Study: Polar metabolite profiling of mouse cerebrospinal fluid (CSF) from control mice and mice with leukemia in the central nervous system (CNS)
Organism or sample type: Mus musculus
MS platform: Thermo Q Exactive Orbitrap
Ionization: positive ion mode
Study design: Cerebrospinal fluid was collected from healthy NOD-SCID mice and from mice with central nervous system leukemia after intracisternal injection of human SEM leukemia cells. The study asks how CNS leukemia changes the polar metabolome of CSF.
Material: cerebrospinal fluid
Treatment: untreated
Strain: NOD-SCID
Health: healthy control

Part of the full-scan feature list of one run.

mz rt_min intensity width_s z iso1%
154.074 9.87 1.2e7 13 - -
342.138 9.87 2.9e6 6 - -
241.129 9.92 2.9e7 14 1 11
156.077 9.92 2.4e7 14 1 7
136.060 9.92 1.8e7 16 1 5
184.073 9.98 3.5e7 18 1 5
328.123 10.00 6.7e6 25 1 11
321.092 10.03 8.6e6 13 1 11
419.081 10.03 3.0e6 16 1 17
508.072 10.08 9.6e6 14 1 17
505.068 10.08 4.6e6 13 1 21
277.055 10.11 1.2e7 18 1 11
200.055 10.11 7.2e6 21 1 9
322.112 10.11 5.4e6 29 1 14
293.097 10.16 8.5e6 16 1 10
232.129 10.19 1.2e7 14 1 11
120.065 10.22 1.3e7 35 1 5
205.081 10.22 1.2e7 16 1 7
166.071 10.24 3.2e8 25 1 6
276.118 10.29 3.8e7 14 1 10
212.043 10.29 2.4e7 13 1 4
74.096 10.35 4.0e7 11 - -
220.081 10.37 2.8e6 46 1 10
224.076 10.40 7.1e6 17 1 7
191.066 10.43 7.0e6 17 - -
148.060 10.51 3.9e7 32 1 5
210.060 10.51 8.6e6 14 1 8
254.086 10.51 5.7e6 16 1 10
192.050 10.51 5.6e6 16 1 7
131.034 10.51 4.3e6 21 - -
318.081 10.53 1.4e7 13 1 12
112.039 10.53 6.7e6 24 1 5
266.086 10.53 5.5e6 56 - -
278.086 10.53 5.1e6 27 1 11
277.139 10.53 4.1e6 13 1 12
231.097 10.53 3.8e6 16 - -
337.087 10.53 3.5e6 13 1 12
284.097 10.53 3.1e6 16 1 11
231.011 10.53 2.9e6 10 - -
249.045 10.56 5.0e6 11 - -
